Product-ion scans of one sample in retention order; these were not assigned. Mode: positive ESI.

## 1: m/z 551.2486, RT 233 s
strong (>30%): 551.243 229.155 230.113 326.211
medium (5-30%): 533.229 374.152 438.169 116.071 323.092 200.141 337.214 245.114 211.138 244.132 283.106 242.118 256.121 459.258 284.109 235.145 419.166 341.106 255.113 382.137 215.137 505.232 326.167 295.110

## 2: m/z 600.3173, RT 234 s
strong (>30%): 485.249 229.156 247.121 230.113 275.114 360.191 116.070 372.172 326.201 383.218
medium (5-30%): 373.168 183.151 211.150 598.335 276.120 120.069 217.132 261.139 243.112 286.171 244.137 360.149 473.264 117.074 361.177 486.257 248.119 263.139

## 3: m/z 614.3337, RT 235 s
strong (>30%): 289.132 326.206 261.134 183.152 344.177 229.155 211.142 499.260 611.323 116.069 245.126
medium (5-30%): 327.212 500.241 227.103 262.131 212.145 194.058 612.370 386.186 230.109 497.285 263.119 199.140 612.257 387.212 169.104 217.122 244.136

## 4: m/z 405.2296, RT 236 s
strong (>30%): 244.131 158.058 169.138 245.137
medium (5-30%): 370.217 229.136 223.143 342.213 239.175 352.191 227.103 276.155 403.201 371.203 198.135 257.123 130.051 214.135 320.182 211.147 243.108 250.153 324.204 211.128 227.033 140.142 226.120 231.119

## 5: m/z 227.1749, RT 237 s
strong (>30%): 227.178
medium (5-30%): 182.137 86.094 181.089 182.118 154.148 209.109 114.092 113.107 163.156 209.076
weak (<5%): 199.174 132.095

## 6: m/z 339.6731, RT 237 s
strong (>30%): 116.070 325.135
medium (5-30%): 258.057 326.143 116.047 231.118 167.087 117.023 319.132 212.054 259.122 306.181 232.121 183.148 87.096 117.075 171.149 223.107 240.048
weak (<5%): 143.116 277.139 244.128 247.129 249.993 245.101 257.062 211.144 332.140

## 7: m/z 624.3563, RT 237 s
strong (>30%): 229.154
medium (5-30%): 622.034 283.131 230.160 229.114 540.003 624.350
weak (<5%): 136.075 230.113 239.139 621.950 622.291 244.135 245.112 289.941 343.199

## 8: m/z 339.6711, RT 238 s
strong (>30%): 325.140 258.061 116.070 257.072 326.147
medium (5-30%): 240.056 237.125 212.061 180.079 243.209 158.051 171.113 248.132 327.134 215.094 212.122 259.067 328.168 179.116 231.096 279.221 291.171 229.084 257.979 251.212 255.158 283.080 172.110

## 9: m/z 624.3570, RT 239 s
strong (>30%): 229.155 622.028
medium (5-30%): 211.145 244.132 344.183 230.159 289.952 342.174 230.112 622.346 261.126 286.165 621.911 227.106 383.227 245.123 524.258 553.823 189.091 239.143 287.185 539.992 229.072 399.141 457.214 351.154 167.099 263.140

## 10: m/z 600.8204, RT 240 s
strong (>30%): 229.154
medium (5-30%): 217.131 411.225 383.229 384.231 215.139 230.153 574.291 211.139 116.075 245.125 302.139 286.173 326.193 344.185 412.240 548.336 199.114 279.147 183.145 383.166 342.179 223.155 575.255 575.282 398.210 191.090 247.121

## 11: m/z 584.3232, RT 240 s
strong (>30%): 231.125 259.119 211.146 326.204 229.157 584.317 360.197 356.165
medium (5-30%): 183.146 116.073 469.247 215.144 230.126 244.125 327.211 326.161 357.177 241.146 245.120 471.266 263.141 260.126 329.227 227.110 146.035 182.079 375.194 213.056

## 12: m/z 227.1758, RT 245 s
strong (>30%): 227.179
medium (5-30%): 114.094 199.190 181.948 182.125 200.157 182.180 182.149 198.189 86.081
weak (<5%): 170.176

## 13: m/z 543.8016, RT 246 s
strong (>30%): 116.070
medium (5-30%): 233.137 229.155 255.113 120.063 261.133 245.106 296.193 233.114 533.249 231.124 376.187 177.116 185.163 132.101 169.133 326.186 167.059 234.144 218.111 427.232 117.081 365.115 419.702 230.119 228.072 230.163 183.147

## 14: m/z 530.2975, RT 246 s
strong (>30%): 229.155
medium (5-30%): 230.157 530.293 116.067 183.147 255.112 273.131 155.079 380.169 280.141 227.111 434.230 319.174 318.172 396.252 164.035 173.082 86.094 283.107 344.158 187.114 302.153
weak (<5%): 111.103 512.216 316.196 129.060 334.073 188.042

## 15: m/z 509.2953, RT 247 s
strong (>30%): 281.150 394.225 229.163
medium (5-30%): 509.297 410.067 183.148 184.060 180.116 161.142 337.235 340.135 414.175 417.247 230.157 446.266 342.185 358.152 271.175 176.063 361.184 310.192 195.116 356.204 116.073 197.129 212.090 273.135 215.149

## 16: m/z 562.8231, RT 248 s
strong (>30%): 344.183 229.156 227.099 199.142 455.256 285.116 230.119
medium (5-30%): 245.133 171.149 118.087 326.169 346.198 195.112 263.143 120.083 360.194 247.133 326.201 335.135 230.147 342.181 360.122 116.048 316.102 344.133 409.259 345.178 364.149

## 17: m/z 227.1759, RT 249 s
strong (>30%): 227.175 182.151
medium (5-30%): 211.099 208.072 199.183 181.099 140.111

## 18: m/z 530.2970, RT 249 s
strong (>30%): 229.155 120.077
medium (5-30%): 230.159 211.143 116.068 240.143 263.156 245.114 155.078 310.079 372.200 170.066 283.129 219.101 197.129 376.219 116.047 166.094 181.093 118.067 286.172 419.189 227.107 427.265 319.185 238.092 147.071 180.123

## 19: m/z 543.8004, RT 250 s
strong (>30%): 229.158 116.069 230.157 244.129 183.150 207.109 284.160 215.138 235.138 245.137 152.074 343.166 342.183 344.189
medium (5-30%): 211.140 169.133 227.077 384.155 222.121 216.146 238.949 381.221 466.249 365.232 376.177 452.154 412.227 297.688

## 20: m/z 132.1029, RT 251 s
strong (>30%): 132.104 86.099
medium (5-30%): 87.083 86.079
weak (<5%): 90.055

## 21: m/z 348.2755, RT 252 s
strong (>30%): 234.149
medium (5-30%): 235.157 188.144 221.080 241.074 218.103 171.116 97.109 217.061 173.115 295.177 277.221 166.090 190.121 203.070 253.093 274.129 295.225 275.081 282.081 236.163
weak (<5%): 250.217 195.123 263.117 328.256 109.101 301.096

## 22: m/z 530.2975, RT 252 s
strong (>30%): 229.157 530.295 116.067
medium (5-30%): 376.221 197.132 496.329 230.157 284.145 528.259 191.118 377.212 155.080 107.999 198.115 199.109 302.086 286.193 367.192 519.205 215.134 319.145 116.046 236.055 186.127 302.123 384.174 214.127 277.248

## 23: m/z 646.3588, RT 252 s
strong (>30%): 360.192 646.353
medium (5-30%): 263.140 245.125 259.185 360.151 324.126 243.123 195.107 160.113 229.158 486.244 326.172 461.257 361.168 244.127 213.095 189.077 317.200 218.140 344.181 361.215 643.415 216.146 383.225 264.139 341.174 417.220

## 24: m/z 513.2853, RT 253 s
strong (>30%): 245.114 229.152 171.153 244.130 455.258 116.073 252.078
medium (5-30%): 383.218 402.197 275.171 223.183 187.102 118.085 374.188 217.132 270.115 466.298 355.206 129.102 428.179 167.056 246.110 397.144 166.059 285.120 252.176 282.154 146.064

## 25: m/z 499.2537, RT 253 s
strong (>30%): 243.114 499.256 267.138 271.106 368.163
medium (5-30%): 215.137 272.112 215.113 366.203 272.159 340.169 110.039 448.210 271.080 244.113 120.081 203.071 241.140 244.084 421.343 229.161 129.107 229.148 479.275 245.120 356.188 294.114 235.128

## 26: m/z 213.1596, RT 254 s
strong (>30%): 213.158
medium (5-30%): 157.101 98.061
weak (<5%): 145.098 211.130 86.099

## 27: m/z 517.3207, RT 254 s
strong (>30%): 259.168 213.161 515.319 229.142
medium (5-30%): 215.138 326.216 116.072 236.102 274.207 212.139 260.091 515.223 243.139 217.135 201.120 169.077 183.152 237.109 209.095 120.058 241.171 214.170 228.059 260.172 295.159 282.083 305.115 366.188

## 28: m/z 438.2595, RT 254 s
strong (>30%): 182.119 295.200 116.069 211.145 323.189
medium (5-30%): 397.276 427.267 324.226 297.033 436.190 86.099 348.165 183.151 188.139 292.207 132.098 415.167 185.130 210.073 174.039 198.135 225.114 120.087 183.128 292.110 413.170 401.206 273.109

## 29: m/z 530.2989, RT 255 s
strong (>30%): 229.154 530.298 318.173
medium (5-30%): 127.088 129.099 147.076 116.076 213.118 183.159 292.115 155.088 215.139 128.006 342.164 528.287 187.079 263.205 315.152 528.343 250.111 284.145 418.214 243.154 245.084 367.246 198.129 272.164 319.138

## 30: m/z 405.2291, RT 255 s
strong (>30%): 244.130 229.133 287.102 391.377 245.132 115.082 211.180 259.045
medium (5-30%): 110.056 201.087 284.091 335.139 116.072 147.070 228.097 187.145 342.214 230.139 313.091 330.120 312.129 277.239 223.147 264.178 219.077 239.186 243.141 403.204

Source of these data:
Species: Staphylococcus epidermidis
Instrument: maXis
Study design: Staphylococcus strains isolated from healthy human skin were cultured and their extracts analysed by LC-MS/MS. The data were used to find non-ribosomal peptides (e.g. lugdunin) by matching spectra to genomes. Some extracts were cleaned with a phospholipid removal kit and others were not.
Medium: Tryptic Soy Broth
Setting: healthy human skin isolate
Material: bacterial culture supernatant extract
Extract: methanol
Title: Staphylococcus healthy skin isolates
